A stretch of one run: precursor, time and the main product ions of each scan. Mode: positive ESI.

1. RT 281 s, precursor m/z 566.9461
{116.0131 [6.9] / 116.0704 [7.0] / 130.9841 [9.1] / 137.0254 [21.2] / 152.1513 [8.6] / 160.9980 [8.4] / 201.9122 [6.8] / 236.1628 [7.2] / 259.1365 [6.7] / 271.9897 [24.1] / 273.9897 [12.8] / 276.0962 [7.3] / 293.9694 [100.0] / 294.9773 [20.0] / 295.9660 [67.5] / 296.0098 [7.4] / 296.9134 [6.5] / 296.9695 [15.0] / 297.9281 [6.5] / 297.9614 [11.9] / 298.9068 [6.7] / 298.9594 [8.1] / 307.0899 [8.0] / 309.9355 [7.3] / 313.9767 [7.2] / 328.9445 [8.5] / 329.4097 [6.5] / 345.9559 [6.9] / 347.9613 [9.8] / 351.9692 [8.1] / 376.1822 [6.9] / 460.0016 [6.9] / 475.9548 [8.4] / 494.9696 [7.7] / 498.9791 [7.7] / 533.9510 [6.8]}

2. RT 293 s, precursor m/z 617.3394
{86.0976 [93.1] / 131.0066 [77.8] / 171.0996 [90.3] / 174.1081 [59.7] / 189.0681 [54.2] / 216.1217 [79.2] / 263.1682 [61.1] / 270.8598 [86.1] / 275.9973 [72.2] / 296.9958 [65.3] / 301.0520 [55.6] / 317.2611 [73.6] / 340.9902 [63.9] / 359.0029 [83.3] / 373.0738 [51.4] / 379.1761 [70.8] / 387.0788 [52.8] / 391.1765 [54.2] / 391.2551 [83.3] / 393.2906 [65.3] / 395.0666 [87.5] / 408.1363 [100.0] / 417.0434 [55.6] / 430.9309 [59.7] / 433.7581 [55.6] / 480.9991 [63.9] / 490.9244 [66.7] / 512.2615 [86.1] / 515.2759 [61.1] / 518.9690 [51.4] / 525.0048 [87.5] / 529.1028 [63.9] / 540.0412 [56.9] / 568.0142 [50.0] / 569.0047 [52.8] / 614.0557 [50.0]}

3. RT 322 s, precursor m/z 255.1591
{103.0516 [16.8] / 103.0718 [9.6] / 111.0781 [14.4] / 116.0482 [9.8] / 130.0672 [19.3] / 131.0862 [11.3] / 135.1109 [19.6] / 154.0664 [21.4] / 156.0798 [42.6] / 158.0596 [46.4] / 159.0679 [21.6] / 167.0775 [19.3] / 168.0790 [31.4] / 170.0610 [18.2] / 170.0929 [9.2] / 171.0708 [15.7] / 172.0755 [43.9] / 179.0767 [9.8] / 182.0898 [9.8] / 183.0679 [47.0] / 184.0209 [10.6] / 184.0763 [100.0] / 186.0530 [25.6] / 186.0820 [16.5] / 187.0915 [9.3] / 195.0402 [8.9] / 196.0780 [18.0] / 197.0853 [16.9] / 198.0905 [52.0] / 199.0995 [9.6] / 200.0720 [9.0] / 202.0906 [9.2] / 211.0898 [10.7] / 212.1059 [19.9] / 224.1136 [9.0] / 226.1257 [17.9]}

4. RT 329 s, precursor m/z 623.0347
{173.0291 [16.6] / 187.0862 [15.4] / 188.0036 [16.0] / 200.0693 [14.5] / 204.1529 [19.5] / 246.9196 [14.5] / 264.2755 [15.7] / 273.9339 [16.0] / 274.9284 [16.8] / 290.9226 [15.4] / 329.9659 [16.6] / 341.2362 [18.6] / 366.2898 [14.5] / 369.7562 [14.2] / 373.9382 [18.0] / 380.8234 [16.6] / 394.9638 [15.1] / 413.0383 [15.1] / 413.9782 [34.6] / 415.9874 [14.5] / 424.0713 [14.5] / 425.1650 [21.8] / 457.0309 [15.1] / 475.9966 [22.7] / 477.9943 [40.4] / 479.9826 [15.4] / 522.1710 [14.8] / 522.2301 [19.2] / 522.5663 [14.2] / 538.0132 [15.4] / 540.0078 [80.2] / 541.0087 [43.3] / 559.0155 [14.2] / 572.7616 [14.8] / 621.0505 [21.8] / 623.0353 [100.0]}

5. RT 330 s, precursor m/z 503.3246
{130.9407 [5.2] / 159.1220 [6.8] / 169.1369 [4.9] / 172.0760 [4.7] / 174.1999 [4.1] / 175.0221 [5.6] / 177.0714 [6.0] / 205.0628 [4.5] / 206.8571 [4.0] / 207.0773 [6.5] / 221.0532 [4.6] / 242.1513 [6.0] / 244.1700 [100.0] / 244.2903 [4.2] / 245.1736 [18.5] / 253.0356 [5.5] / 260.1647 [54.2] / 261.1681 [23.0] / 266.1466 [4.6] / 288.9797 [4.6] / 296.7493 [4.3]}

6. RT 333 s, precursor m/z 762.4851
{100.9496 [8.5] / 164.9362 [5.3] / 180.9969 [5.5] / 184.1529 [7.9] / 218.9948 [6.3] / 242.1619 [8.1] / 244.1670 [66.7] / 244.2030 [7.1] / 245.1737 [14.9] / 246.1702 [5.1] / 260.0428 [4.8] / 260.1645 [100.0] / 260.1978 [6.5] / 261.1666 [21.6] / 262.1660 [7.5] / 262.9906 [5.6] / 278.9738 [5.4] / 282.1503 [4.8] / 288.0103 [5.4] / 336.2419 [5.7] / 338.1875 [4.9] / 384.7587 [5.5] / 423.1993 [6.3] / 442.9594 [4.7] / 444.0981 [4.8] / 456.7924 [4.7] / 469.1703 [6.2] / 481.1773 [6.2] / 540.9186 [6.0] / 556.7142 [6.2] / 562.0220 [7.3] / 567.0900 [6.1] / 599.0840 [5.5] / 606.8353 [6.2] / 686.0825 [4.8] / 696.1683 [5.1]}

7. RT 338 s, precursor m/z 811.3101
{409.1600 [12.0] / 410.1642 [4.4] / 425.1368 [100.0] / 426.1377 [27.4] / 427.1381 [11.1]}

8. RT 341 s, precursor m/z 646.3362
{115.0858 [8.3] / 147.8278 [6.4] / 174.9457 [6.0] / 175.1193 [8.1] / 180.9516 [5.2] / 181.1228 [5.2] / 186.8061 [9.1] / 196.0325 [7.0] / 236.0560 [6.2] / 240.2679 [5.6] / 259.1558 [6.0] / 260.1624 [100.0] / 260.2300 [6.1] / 261.0601 [6.2] / 261.1668 [18.2] / 261.2058 [11.1] / 262.1693 [6.4] / 267.1234 [6.3] / 295.1521 [8.0] / 296.1741 [5.7] / 299.1922 [7.9] / 300.7139 [5.2] / 311.0880 [7.3] / 325.2309 [6.0] / 346.1261 [6.8] / 373.1465 [7.0] / 409.1614 [11.8] / 409.2372 [6.2] / 412.1699 [5.7] / 440.9203 [5.8] / 491.9552 [5.6] / 510.1309 [5.8] / 520.3326 [7.6] / 536.7614 [6.2] / 573.1324 [5.8] / 586.1352 [6.8]}

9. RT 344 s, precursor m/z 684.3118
{124.0860 [11.4] / 153.0551 [12.2] / 227.1894 [12.0] / 261.0635 [10.2] / 266.7924 [13.6] / 281.2632 [9.3] / 289.3143 [11.2] / 291.0820 [9.4] / 297.2885 [17.7] / 298.1069 [11.8] / 298.2957 [9.4] / 305.0766 [10.0] / 312.7629 [11.8] / 346.8553 [10.8] / 351.2115 [13.2] / 354.9879 [9.3] / 356.8781 [10.0] / 359.2063 [11.4] / 359.7151 [12.2] / 369.1755 [10.2] / 389.1270 [10.6] / 401.4096 [11.2] / 409.1618 [100.0] / 410.1610 [10.8] / 410.2354 [9.8] / 411.1529 [11.2] / 411.1749 [11.2] / 422.1618 [12.6] / 460.7574 [10.6] / 463.2137 [9.4] / 481.0123 [10.4] / 495.2768 [9.8] / 508.5476 [10.4] / 521.1541 [9.6] / 597.0917 [11.0] / 634.0274 [10.0]}

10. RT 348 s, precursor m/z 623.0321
{84.0806 [16.2] / 140.0680 [15.9] / 171.0269 [16.6] / 186.1277 [11.8] / 204.8807 [13.9] / 204.9803 [14.8] / 206.9688 [12.2] / 223.8877 [11.8] / 227.9301 [14.8] / 229.9272 [17.5] / 264.2724 [13.2] / 270.9486 [12.2] / 282.2790 [13.6] / 289.9506 [14.3] / 290.0061 [14.1] / 291.9397 [14.6] / 296.8076 [15.7] / 322.2091 [12.7] / 333.9572 [12.9] / 393.9780 [17.1] / 409.1597 [15.7] / 413.9912 [16.2] / 415.9656 [15.9] / 438.1203 [15.9] / 445.9733 [12.0] / 457.9991 [24.9] / 458.9838 [14.1] / 475.9876 [18.2] / 477.9823 [23.8] / 494.0099 [12.9] / 540.0012 [100.0] / 541.0043 [25.2] / 558.0124 [22.9] / 566.3480 [13.9] / 621.4183 [15.7] / 623.0276 [77.1]}

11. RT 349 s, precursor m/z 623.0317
{98.9782 [13.3] / 156.9356 [14.0] / 168.0014 [15.3] / 176.0308 [13.8] / 185.9488 [14.0] / 207.9766 [14.5] / 234.1269 [14.3] / 277.1148 [18.7] / 282.3144 [13.1] / 286.9895 [19.0] / 290.9281 [15.0] / 308.8171 [16.0] / 313.0830 [13.8] / 327.9471 [13.3] / 330.0058 [13.3] / 331.9474 [13.1] / 332.9590 [18.7] / 333.9539 [13.3] / 349.9536 [13.5] / 371.9690 [14.3] / 392.1720 [13.8] / 393.9610 [16.7] / 393.9828 [13.3] / 395.9669 [20.7] / 408.4659 [20.4] / 413.9915 [13.3] / 414.9556 [28.8] / 475.9851 [18.2] / 477.9932 [41.1] / 523.4348 [13.8] / 540.0050 [50.7] / 541.0019 [17.5] / 541.0189 [14.0] / 558.0145 [14.8] / 620.7289 [14.5] / 623.0311 [100.0]}

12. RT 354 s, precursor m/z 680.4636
{56.9403 [26.2] / 117.0927 [34.6] / 146.0352 [24.0] / 181.9478 [18.1] / 191.0934 [27.4] / 192.0095 [19.4] / 195.1430 [16.0] / 196.8713 [16.9] / 211.1130 [21.5] / 216.1305 [18.1] / 228.0921 [19.0] / 308.7646 [15.6] / 309.0825 [19.8] / 319.2115 [23.6] / 404.6820 [18.1] / 408.2609 [16.4] / 409.1658 [19.8] / 410.1629 [24.9] / 437.2177 [16.0] / 453.1889 [17.7] / 464.2839 [16.9] / 480.1886 [23.2] / 481.3393 [19.8] / 501.0979 [26.2] / 503.9587 [18.6] / 544.0259 [17.7] / 553.0065 [22.4] / 561.0266 [24.5] / 568.9669 [18.6] / 571.0598 [19.0] / 579.1543 [19.8] / 585.0004 [19.4] / 590.3397 [23.6] / 622.0223 [21.1] / 673.4688 [20.3] / 680.4684 [100.0]}

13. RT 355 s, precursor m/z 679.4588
{111.0488 [12.5] / 117.0906 [10.5] / 146.0256 [7.9] / 164.9364 [11.7] / 170.1700 [9.3] / 173.0029 [11.7] / 185.1120 [8.3] / 188.9693 [7.9] / 202.1186 [12.9] / 233.1606 [7.5] / 239.2492 [9.3] / 245.1206 [11.5] / 249.1172 [12.7] / 265.2587 [8.1] / 275.1921 [11.5] / 313.1918 [12.1] / 347.9074 [6.5] / 354.0746 [10.3] / 412.1540 [9.7] / 437.1972 [8.5] / 446.9895 [6.3] / 454.2304 [9.7] / 468.1338 [9.1] / 471.7320 [10.1] / 474.8240 [6.7] / 491.1402 [6.3] / 493.4557 [6.5] / 497.8724 [8.1] / 501.1378 [7.5] / 511.0654 [8.5] / 515.0051 [6.3] / 539.0438 [6.5] / 564.2209 [8.5] / 618.6699 [11.7] / 631.8418 [7.9] / 679.4622 [100.0]}

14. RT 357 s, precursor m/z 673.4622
{117.0933 [10.5] / 131.0703 [5.6] / 175.1403 [8.1] / 249.0199 [8.1] / 260.1584 [5.6] / 271.2000 [7.0] / 287.0061 [5.8] / 300.1041 [7.2] / 305.9346 [7.7] / 317.2082 [6.7] / 318.2220 [5.7] / 321.0002 [10.7] / 333.9879 [8.6] / 337.2397 [9.3] / 338.6558 [8.8] / 339.1928 [6.6] / 340.9753 [5.8] / 341.2060 [91.1] / 341.2837 [6.7] / 342.2102 [20.2] / 342.2579 [6.4] / 343.1003 [5.0] / 343.2068 [6.6] / 356.2472 [5.7] / 357.2030 [6.9] / 357.2760 [10.2] / 359.1646 [6.9] / 359.2165 [100.0] / 360.2219 [23.5] / 361.0696 [5.1] / 361.2017 [5.7] / 361.2117 [5.5] / 379.1531 [8.0] / 390.1862 [5.2] / 429.1128 [5.9] / 670.3818 [7.1]}

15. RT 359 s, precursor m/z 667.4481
{130.9998 [13.5] / 195.0097 [14.4] / 197.1307 [12.0] / 201.1251 [16.9] / 216.8909 [10.6] / 225.0163 [11.3] / 232.2296 [14.9] / 247.0571 [13.8] / 276.7012 [10.6] / 287.1948 [11.1] / 304.7156 [10.6] / 317.1773 [30.0] / 334.3640 [13.1] / 335.1894 [19.2] / 337.2350 [20.8] / 338.2317 [12.6] / 346.9071 [13.1] / 350.2845 [12.0] / 351.2068 [14.2] / 352.2078 [100.0] / 352.9048 [11.5] / 353.2071 [29.8] / 355.1377 [12.9] / 356.1329 [10.4] / 394.2451 [14.2] / 399.7863 [13.8] / 409.1617 [28.9] / 433.2324 [12.2] / 436.2954 [14.2] / 444.9745 [12.2] / 451.2570 [11.3] / 494.9582 [11.7] / 550.7462 [13.3] / 631.4089 [29.6] / 631.4572 [13.1] / 652.2963 [12.6]}

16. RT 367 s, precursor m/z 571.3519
{75.9621 [7.6] / 111.9766 [5.6] / 179.8943 [9.9] / 181.8941 [9.3] / 184.0803 [8.3] / 188.8494 [7.3] / 189.9711 [8.5] / 201.9915 [5.3] / 212.0787 [6.6] / 212.1193 [10.1] / 226.9437 [7.0] / 241.1469 [12.1] / 256.9589 [6.8] / 268.1674 [6.6] / 275.0932 [8.3] / 278.8745 [7.0] / 284.2011 [7.0] / 286.1805 [100.0] / 287.1812 [40.3] / 288.1894 [5.1] / 289.1858 [7.3] / 300.3039 [7.5] / 322.9872 [8.5] / 382.9948 [9.0] / 397.2069 [5.8] / 413.9639 [12.8] / 420.8435 [5.8] / 437.1922 [12.8] / 438.1942 [6.1] / 439.1978 [12.9] / 472.1983 [8.0] / 473.9364 [5.1] / 493.9062 [6.1] / 553.0250 [6.3] / 569.3034 [5.0] / 569.4504 [5.1]}

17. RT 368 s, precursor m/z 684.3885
{149.0969 [4.2] / 164.0058 [4.2] / 267.1186 [5.0] / 268.1696 [10.2] / 269.1694 [7.8] / 270.1855 [100.0] / 271.1896 [17.8] / 272.1959 [4.1] / 278.2240 [4.5] / 312.9770 [4.2] / 358.8745 [4.8] / 437.1947 [10.0] / 438.1935 [8.1] / 438.9189 [4.5] / 453.1545 [4.6] / 565.0967 [5.0] / 579.1488 [4.2] / 622.0281 [4.2] / 681.4669 [5.0]}

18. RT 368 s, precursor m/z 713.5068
{89.1096 [6.2] / 95.0836 [5.1] / 97.0651 [6.7] / 165.0129 [7.3] / 173.1152 [5.6] / 216.1186 [5.1] / 239.2397 [6.3] / 251.9898 [5.1] / 264.2558 [5.0] / 271.8976 [5.4] / 278.2141 [5.9] / 280.2623 [6.9] / 282.2781 [22.5] / 282.3074 [9.1] / 283.2784 [18.1] / 287.1844 [7.2] / 290.1734 [5.4] / 295.0051 [5.4] / 296.1979 [13.4] / 299.3043 [100.0] / 300.2141 [6.2] / 300.3090 [40.7] / 301.3252 [7.4] / 303.1385 [5.4] / 373.1924 [5.4] / 380.8695 [6.1] / 391.2822 [6.1] / 432.1445 [7.7] / 437.1906 [15.2] / 438.1983 [7.0] / 439.2146 [7.2] / 487.0118 [5.7] / 500.7014 [8.6] / 575.5087 [9.6] / 605.2009 [6.9] / 644.1878 [5.7]}

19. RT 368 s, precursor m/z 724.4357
{118.0474 [12.9] / 155.0658 [11.4] / 164.9388 [11.8] / 185.0172 [8.5] / 190.0285 [10.6] / 216.0923 [10.6] / 221.9286 [8.1] / 246.9819 [11.2] / 260.1679 [12.5] / 302.0700 [11.0] / 309.1695 [7.7] / 309.2324 [11.4] / 310.2540 [9.3] / 311.3088 [7.9] / 311.3333 [9.1] / 314.3042 [9.3] / 318.1785 [8.7] / 320.0641 [9.8] / 354.3099 [15.8] / 370.0464 [9.8] / 370.7350 [10.0] / 379.9507 [8.3] / 381.1877 [10.0] / 416.1995 [8.9] / 434.0558 [10.4] / 437.1935 [100.0] / 438.1959 [42.5] / 438.2445 [17.8] / 439.1968 [25.3] / 464.1763 [11.8] / 544.2155 [8.9] / 558.6719 [9.3] / 653.0625 [8.7] / 669.2085 [8.9] / 682.9911 [8.7] / 702.9923 [8.7]}

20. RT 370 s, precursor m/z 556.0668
{149.0258 [6.9] / 191.0804 [13.5] / 231.0321 [8.4] / 241.0609 [15.1] / 249.0397 [6.5] / 273.0711 [9.3] / 285.0879 [4.6] / 289.0301 [5.4] / 301.0597 [17.2] / 303.0710 [7.3] / 305.0867 [6.0] / 306.0582 [4.6] / 318.0667 [14.0] / 319.0676 [10.9] / 321.0869 [9.3] / 329.0573 [6.3] / 334.0895 [5.0] / 343.0670 [5.3] / 343.1296 [4.7] / 346.0603 [7.9] / 347.0677 [10.8] / 357.0533 [9.3] / 361.0814 [30.6] / 362.0873 [15.7] / 380.0956 [4.9] / 389.0765 [13.1] / 421.1022 [100.0] / 422.1046 [26.8] / 423.1052 [6.6] / 467.9948 [6.1] / 481.0212 [16.5] / 483.0149 [5.4] / 497.0465 [5.3] / 498.0425 [4.6] / 499.0479 [6.5] / 520.0859 [5.9]}

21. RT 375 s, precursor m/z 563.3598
{129.0482 [4.6] / 149.0242 [6.7] / 170.9773 [4.1] / 271.0594 [6.2] / 272.2028 [28.9] / 273.2048 [9.3] / 274.2033 [8.2] / 285.0496 [5.6] / 285.9901 [4.3] / 288.1884 [5.3] / 289.1991 [6.9] / 289.8792 [5.8] / 290.2097 [4.9] / 291.2278 [6.2] / 292.1681 [30.5] / 292.2565 [7.0] / 293.1407 [4.2] / 293.1707 [17.5] / 294.1833 [100.0] / 294.2365 [8.9] / 295.0839 [4.6] / 295.1878 [20.2] / 296.1947 [5.5] / 298.0553 [5.2] / 306.0703 [6.0] / 310.1989 [6.5] / 312.1900 [5.0] / 313.1989 [5.6] / 319.1475 [6.9] / 326.8678 [5.8] / 334.1823 [7.7] / 353.2372 [5.8] / 373.1160 [4.9] / 412.9857 [6.4] / 505.3071 [4.9] / 507.2573 [5.1]}

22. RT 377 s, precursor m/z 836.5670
{205.1652 [4.0] / 231.1253 [4.3] / 272.1999 [9.5] / 273.2105 [4.6] / 274.2092 [5.8] / 289.2027 [5.2] / 292.1666 [33.6] / 293.1660 [6.4] / 294.1838 [100.0] / 295.1873 [17.5] / 313.1953 [5.9] / 313.2657 [4.4] / 335.2241 [4.9] / 563.3580 [6.2] / 565.3754 [8.2] / 796.9227 [5.1]}

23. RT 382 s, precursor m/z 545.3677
{89.0177 [13.4] / 90.9581 [10.2] / 115.0368 [10.2] / 131.0017 [10.9] / 133.9764 [12.7] / 180.0062 [13.9] / 201.0347 [8.9] / 217.0372 [10.9] / 217.0753 [9.1] / 230.8744 [15.9] / 235.1680 [11.6] / 271.1901 [17.5] / 272.1996 [100.0] / 272.7341 [12.3] / 273.2050 [36.1] / 275.8485 [9.3] / 276.1590 [13.6] / 288.1953 [27.7] / 288.2331 [9.3] / 289.1996 [10.7] / 313.2655 [9.1] / 317.1405 [10.0] / 337.1028 [8.9] / 341.2396 [12.5] / 410.2793 [11.8] / 414.8539 [15.7] / 430.1923 [11.1] / 432.9880 [9.1] / 442.2904 [11.6] / 463.1406 [13.6] / 482.9932 [10.0] / 503.3293 [14.6] / 506.0533 [10.9] / 526.6225 [12.7] / 528.3802 [10.5] / 545.3647 [65.5]}

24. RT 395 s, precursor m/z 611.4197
{143.1192 [6.8] / 155.0981 [7.3] / 160.0737 [5.9] / 188.0851 [6.6] / 194.9986 [7.0] / 211.8935 [5.0] / 213.7930 [7.5] / 217.0783 [5.3] / 286.1817 [6.0] / 296.1995 [16.2] / 296.3521 [6.8] / 298.2158 [87.5] / 298.2800 [6.4] / 299.2238 [22.3] / 302.1773 [6.0] / 313.2306 [5.2] / 313.2833 [6.4] / 314.1313 [6.7] / 314.2111 [100.0] / 315.2130 [21.1] / 316.2130 [6.3] / 323.1587 [6.0] / 335.1532 [5.6] / 337.2052 [5.0] / 342.0481 [6.0] / 372.2985 [5.3] / 392.2544 [6.1] / 394.2569 [4.9] / 427.4058 [5.4] / 461.1665 [7.1] / 485.0708 [4.9] / 488.0129 [7.6] / 497.0123 [5.2] / 520.1832 [6.0] / 520.2240 [4.9] / 531.9781 [5.2]}

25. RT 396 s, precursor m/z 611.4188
{139.0745 [9.3] / 155.0560 [9.8] / 156.0775 [8.3] / 166.1385 [7.5] / 172.0786 [7.2] / 177.0925 [8.8] / 184.0695 [10.5] / 188.0717 [11.1] / 216.1012 [6.5] / 226.1239 [6.5] / 236.8967 [7.4] / 238.1129 [10.9] / 240.0770 [9.5] / 253.1652 [11.8] / 282.2851 [14.2] / 283.2808 [7.5] / 285.1066 [8.5] / 294.1865 [11.9] / 296.1955 [17.5] / 298.2169 [100.0] / 298.7386 [10.6] / 298.8795 [8.2] / 299.2161 [34.2] / 301.0243 [7.4] / 314.0085 [10.8] / 314.2131 [95.6] / 314.2727 [8.3] / 315.2156 [18.6] / 330.8366 [8.2] / 336.2276 [6.9] / 343.1887 [8.5] / 347.4107 [8.7] / 350.9619 [7.8] / 371.1575 [12.6] / 409.0363 [8.3] / 425.1034 [8.3]}

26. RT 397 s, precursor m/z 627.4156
{134.0294 [8.7] / 138.0777 [8.9] / 154.0305 [6.9] / 173.0788 [5.6] / 201.1673 [6.6] / 243.1049 [5.1] / 246.1487 [6.4] / 274.8954 [5.6] / 282.2814 [8.8] / 301.1726 [6.2] / 311.9969 [6.4] / 313.6880 [5.4] / 314.1725 [10.7] / 314.2115 [100.0] / 315.2152 [29.8] / 318.1398 [6.4] / 320.9469 [5.3] / 323.0300 [5.1] / 323.1515 [7.0] / 336.1948 [5.4] / 337.1395 [6.1] / 346.2024 [7.2] / 367.0281 [6.5] / 371.1564 [6.2] / 371.1837 [5.7] / 373.1774 [8.4] / 373.9650 [5.8] / 475.9118 [5.6] / 491.8320 [7.9] / 499.0707 [5.3] / 541.3492 [7.9] / 564.1736 [5.3] / 584.9906 [5.4] / 600.3357 [5.4] / 624.0858 [8.4] / 625.0446 [6.1]}

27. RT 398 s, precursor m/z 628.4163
{152.8708 [11.1] / 176.9339 [6.5] / 184.0723 [8.0] / 214.1217 [8.5] / 219.1540 [9.3] / 241.0483 [7.5] / 248.9793 [8.7] / 265.2718 [7.0] / 296.2069 [8.0] / 298.2270 [19.4] / 298.2922 [9.3] / 313.3503 [7.2] / 314.0509 [8.2] / 314.2108 [100.0] / 314.2562 [14.5] / 315.2118 [30.2] / 316.2137 [8.5] / 320.1961 [7.5] / 334.1460 [6.7] / 336.1658 [7.2] / 336.1913 [7.2] / 346.1967 [9.0] / 367.1654 [9.0] / 371.1614 [9.6] / 375.3465 [7.7] / 378.0394 [10.3] / 407.1010 [8.0] / 407.3737 [8.5] / 431.1043 [6.5] / 439.1943 [6.4] / 473.9409 [10.6] / 475.2140 [6.2] / 499.0709 [8.2] / 526.3494 [6.9] / 563.0507 [6.9] / 578.2601 [8.8]}

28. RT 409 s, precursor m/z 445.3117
{89.0646 [8.5] / 107.0920 [11.1] / 115.0410 [13.1] / 134.0224 [10.0] / 135.1154 [4.3] / 142.9978 [7.0] / 147.0264 [7.4] / 149.0242 [12.4] / 175.1166 [8.0] / 190.0120 [7.8] / 198.8647 [8.3] / 219.0478 [8.1] / 230.0203 [8.7] / 255.9750 [11.5] / 265.2715 [8.3] / 302.8617 [5.6] / 314.2161 [7.6] / 329.2041 [8.0] / 341.1334 [8.9] / 345.1799 [10.4] / 348.2150 [7.4] / 349.2246 [6.9] / 349.9828 [6.9] / 353.2294 [8.3] / 368.3925 [8.5] / 399.2217 [6.3] / 410.2711 [7.4] / 419.1707 [7.8] / 420.0647 [8.9] / 425.3490 [8.0] / 439.9315 [4.3] / 445.3120 [100.0]}

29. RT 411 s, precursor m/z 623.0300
{82.0299 [21.8] / 120.9944 [19.5] / 146.0256 [18.5] / 187.9682 [18.8] / 206.9773 [17.2] / 228.9726 [22.5] / 234.1937 [21.5] / 264.9804 [21.5] / 285.2712 [31.4] / 291.9984 [17.5] / 310.0206 [17.8] / 311.3061 [23.1] / 327.3372 [17.8] / 329.9551 [19.5] / 331.0067 [17.2] / 332.9407 [18.8] / 339.2745 [21.8] / 351.9589 [17.5] / 374.1381 [17.2] / 393.9751 [18.5] / 394.9678 [17.8] / 415.9690 [22.5] / 427.9855 [18.1] / 455.9934 [26.7] / 458.0007 [23.1] / 463.2223 [28.1] / 477.9820 [48.2] / 502.4248 [20.5] / 504.4051 [17.2] / 524.2670 [40.6] / 534.0342 [17.5] / 540.0071 [100.0] / 541.0035 [25.1] / 542.0433 [17.8] / 558.0157 [37.0] / 623.0366 [62.1]}

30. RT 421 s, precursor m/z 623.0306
{82.9163 [18.5] / 93.9859 [22.4] / 115.9640 [27.6] / 135.0786 [21.8] / 167.9989 [21.8] / 180.1344 [17.0] / 184.0790 [17.6] / 248.9760 [17.3] / 272.9313 [17.9] / 285.9598 [17.3] / 289.2534 [20.6] / 309.9637 [18.2] / 314.2128 [19.7] / 319.2180 [51.5] / 320.2315 [20.0] / 326.3181 [18.8] / 327.3357 [46.7] / 328.3362 [23.3] / 329.9658 [18.5] / 335.0440 [23.3] / 341.3095 [22.7] / 348.2634 [20.3] / 371.9676 [21.8] / 393.9675 [23.3] / 408.1523 [17.3] / 413.9517 [17.9] / 415.9728 [18.2] / 456.0143 [18.8] / 457.9696 [19.4] / 477.9880 [27.6] / 479.0087 [21.2] / 540.0028 [100.0] / 558.0125 [30.9] / 618.6006 [18.8] / 619.3195 [23.0] / 623.0341 [60.3]}

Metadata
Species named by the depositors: Homo sapiens
Acquired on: maXis
Study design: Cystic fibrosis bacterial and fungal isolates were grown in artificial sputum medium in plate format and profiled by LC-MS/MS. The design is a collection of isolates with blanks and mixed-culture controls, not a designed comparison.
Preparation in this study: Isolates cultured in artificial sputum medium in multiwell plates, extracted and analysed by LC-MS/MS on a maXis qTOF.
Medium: artificial sputum medium
Material: culture
Study: CF Strains ASM Media
